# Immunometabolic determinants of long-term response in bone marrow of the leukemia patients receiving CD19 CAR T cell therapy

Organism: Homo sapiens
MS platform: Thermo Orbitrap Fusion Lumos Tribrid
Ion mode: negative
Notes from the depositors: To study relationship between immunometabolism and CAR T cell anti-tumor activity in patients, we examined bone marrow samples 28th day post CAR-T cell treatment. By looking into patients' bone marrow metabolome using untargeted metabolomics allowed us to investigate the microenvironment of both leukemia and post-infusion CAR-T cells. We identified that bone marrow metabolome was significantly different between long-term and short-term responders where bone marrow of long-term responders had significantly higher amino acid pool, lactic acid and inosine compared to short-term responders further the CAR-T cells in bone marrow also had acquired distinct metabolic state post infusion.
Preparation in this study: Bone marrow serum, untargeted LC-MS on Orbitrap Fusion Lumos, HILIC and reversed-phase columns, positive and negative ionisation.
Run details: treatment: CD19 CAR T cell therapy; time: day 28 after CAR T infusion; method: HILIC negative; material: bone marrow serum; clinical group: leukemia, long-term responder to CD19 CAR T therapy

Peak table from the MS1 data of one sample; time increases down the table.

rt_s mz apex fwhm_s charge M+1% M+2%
439 362.9821 3.3e5 6 - - -
439 240.0807 3.0e5 13 - - -
439 280.9787 2.8e5 6 - - -
439 619.0210 2.5e5 6 - - -
440 417.0370 6.0e5 5 - - -
440 537.0169 5.9e5 5 - - -
440 76.2571 4.8e5 6 - - -
440 96.7564 4.3e5 5 - - -
440 96.7583 3.5e5 5 - - -
440 499.0402 3.2e5 5 - - -
440 120.0384 2.4e5 9 - - -
440 79.4495 2.0e5 5 - - -
440 124.0016 1.9e5 6 - - -
440 444.9854 1.7e5 8 - - -
441 139.0264 1.2e6 2 - - -
441 450.0234 1.1e6 2 - - -
441 368.0200 9.9e5 2 - - -
441 346.0382 7.9e5 3 - - -
441 455.0140 7.9e5 6 - - -
441 264.0350 7.7e5 2 - - -
441 70.3378 4.6e5 5 - - -
441 140.7869 4.2e5 6 - - -
441 82.0033 3.6e5 7 - - -
441 70.3390 2.5e5 6 - - -
441 79.4507 1.8e5 3 - - -
441 76.2557 4.4e5 6 - - -
441 403.0835 4.4e5 9 - - -
441 155.0326 4.2e5 7 - - -
441 319.0385 3.0e5 5 - - -
441 139.2357 2.2e5 7 - - -
441 117.2596 2.2e5 6 - - -
441 117.2573 2.1e5 6 - - -
441 185.0432 2.0e5 7 - - -
442 452.0203 1.0e6 2 - - -
442 370.0168 9.1e5 2 - - -
442 288.0135 6.0e5 2 - - -
442 534.0231 4.2e5 2 - - -
442 79.9574 4.0e5 2 - - -
442 401.0414 2.9e5 6 - - -
442 142.8328 2.0e5 7 - - -
442 238.0932 1.3e6 5 - - -
442 261.0591 7.6e5 9 - - -
443 153.0170 4.4e5 10 - - -
443 99.0063 1.7e5 13 - - -
443 221.0666 1.5e5 12 - - -
443 473.3304 9.1e4 5 - - -
443 87.0452 8.5e4 3 - - -
444 116.0353 1.3e5 3 - - -
444 198.0385 8.4e4 2 - - -
445 293.0491 3.5e5 13 - - -
445 89.0268 2.9e5 12 - - -
445 228.0488 8.3e4 3 - - -
445 146.0457 1.7e5 5 - - -
445 304.1852 1.1e5 8 - - -
446 305.0024 1.8e5 3 - - -
446 358.9949 1.3e5 5 - - -
446 440.9982 1.0e5 4 - - -
446 287.1500 3.5e5 4 1 15 -
446 456.0481 3.0e5 4 1 16 -
446 538.0510 1.6e5 4 - - -
446 276.9916 1.3e5 5 - - -
446 309.1320 1.1e5 4 - - -
446 620.0543 7.9e4 2 - - -
447 101.0248 7.6e5 4 - - -
447 374.0446 4.3e5 3 1 12 -
447 292.0416 3.4e5 3 - - -
447 121.0296 1.6e5 9 - - -
447 235.1215 1.1e5 5 - - -
447 279.0599 1.0e5 2 - - -
447 223.0822 1.0e5 17 - - -
448 308.0988 6.9e5 4 - - -
448 179.0382 6.1e5 5 - - -
448 87.0087 5.2e5 2 1 5 -
448 196.9943 3.5e5 3 - - -
448 131.0350 3.0e5 9 - - -
448 94.9806 2.0e5 4 - - -
448 141.0046 1.1e5 8 - - -
448 213.0129 7.9e4 3 - - -
448 389.0352 1.3e6 4 1 14 -
448 272.0690 2.1e5 2 - - -
448 294.0513 1.5e5 4 - - -
448 472.0421 9.8e4 5 - - -
448 637.0549 8.7e4 3 - - -
449 143.0261 8.0e5 3 1 10 -
449 391.0451 7.1e5 2 - - -
449 473.0482 3.7e5 3 1 22 -
449 475.0579 3.5e5 2 - - -
449 264.0718 2.6e5 2 - - -
449 555.0514 1.7e5 3 - - -
449 76.0483 1.7e5 2 - - -
449 557.0608 1.1e5 2 - - -
449 202.0412 9.8e4 2 - - -
449 260.0234 3.2e5 3 1 12 -
449 282.0054 1.7e5 3 - - -
449 221.0045 1.3e5 3 - - -
450 113.0244 8.1e5 6 - - -
450 141.0070 2.0e5 7 - - -
450 196.0614 1.9e5 9 - - -
450 179.0382 5.8e5 6 - - -
450 127.0012 5.4e5 3 - - -
450 180.0336 1.6e5 5 - - -
450 321.0804 1.3e5 5 - - -
450 235.1214 1.2e5 6 - - -
450 253.0930 1.2e5 4 - - -
451 103.0400 3.4e5 9 - - -
451 121.0295 1.6e5 5 - - -
452 551.0329 1.4e6 5 1 15 -
452 633.0364 4.5e5 4 - - -
452 75.0087 2.4e5 8 - - -
452 715.0393 1.6e5 4 1 23 -
452 201.0380 1.4e5 3 - - -
452 156.9909 9.7e4 63 - - -
452 276.9917 1.5e5 6 - - -
452 305.0390 1.5e5 4 - - -
452 358.9950 1.3e5 5 - - -
452 440.9983 9.7e4 5 - - -
452 362.9819 9.5e4 5 - - -
452 225.0241 8.0e4 4 - - -
453 194.9886 1.0e6 6 1 6 -
453 177.0405 1.9e5 14 - - -
453 430.0685 1.5e5 3 - - -
453 348.0654 1.3e5 4 - - -
453 373.0105 1.1e5 5 - - -
453 352.2131 1.0e5 6 - - -
453 512.0716 8.5e4 3 - - -
453 102.0560 6.8e5 4 1 5 -
453 184.0591 5.4e5 3 - - -
453 143.9912 2.3e5 8 - - -
453 201.0200 1.3e5 5 - - -
453 303.0339 1.2e5 8 - - -
453 117.0013 9.3e4 9 - - -
454 105.0193 2.4e5 4 - - -
454 283.0798 1.8e5 32 1 21 -
454 222.0302 1.6e5 6 - - -
454 115.0400 1.3e5 4 - - -
454 112.9879 1.1e5 4 - - -
455 120.0380 2.2e5 2 - - -
455 145.0505 8.7e4 4 - - -
455 309.0420 1.2e6 2 - - -
455 203.0475 1.2e6 2 1 7 -
455 265.0780 1.2e6 2 - - -
455 73.0294 8.3e5 33 - - -
455 389.0354 8.1e5 4 1 12 -
455 287.0600 7.3e5 2 - - -
455 215.0327 5.6e5 22 1 8 32
455 102.0276 4.4e5 2 - - -
455 391.0451 4.3e5 2 - - -
455 143.0261 3.5e5 2 - - -
455 473.0482 2.4e5 2 - - -
455 124.0073 1.6e5 9 - - -
455 555.0515 1.3e5 2 - - -
455 242.0518 7.8e4 10 - - -
456 221.0044 4.7e5 3 - - -
456 303.0076 3.3e5 3 - - -
456 385.0108 1.7e5 3 - - -
456 187.0724 1.6e5 3 - - -
456 199.0224 1.5e5 2 - - -
456 99.0087 1.1e5 22 - - -
456 139.0015 8.1e4 2 - - -
456 119.0349 3.7e5 74 - - -
456 467.0138 1.1e5 2 - - -
457 141.0132 5.1e5 9 - - -
457 127.0012 3.9e5 13 - - -
457 201.0200 1.0e5 8 - - -
457 551.0330 7.0e5 9 1 16 -
457 323.0445 2.5e5 6 1 14 12
457 633.0367 2.5e5 5 - - -
457 280.9974 1.4e5 9 - - -
457 358.9950 9.3e4 8 - - -
457 154.9962 9.1e4 19 - - -
457 101.0020 8.2e4 21 - - -
459 199.9693 6.2e5 3 1 5 10
459 303.9545 2.8e5 3 - - -
459 143.9913 2.3e5 16 - - -
459 385.9576 1.4e5 3 - - -
459 467.9608 8.6e4 3 - - -
460 221.9512 3.1e5 3 - - -
460 261.0286 2.0e5 4 - - -
460 139.1108 9.0e4 6 - - -
460 145.0505 1.7e5 3 - - -
461 185.0568 5.5e5 3 1 7 -
461 94.9806 2.3e5 14 - - -
461 207.0386 1.3e5 4 - - -
461 289.0418 1.1e5 4 - - -
461 267.0599 1.0e5 4 - - -
461 371.0449 9.7e4 14 - - -
461 139.0263 9.3e4 2 - - -
462 119.0170 1.0e6 9 - - -
462 129.0557 2.4e5 19 - - -
462 287.0521 1.4e5 4 - - -
463 115.0513 2.3e5 4 - - -
463 197.0544 1.6e5 4 - - -
464 259.1187 1.1e5 6 - - -
464 75.0087 2.6e5 14 - - -
465 158.9391 1.8e5 44 - - -
465 124.1221 1.4e6 2 - - -
465 135.0299 4.2e5 7 - - -
465 201.1245 1.2e5 4 - - -
465 139.0263 8.9e4 3 - - -
466 261.1343 2.5e5 3 1 16 -
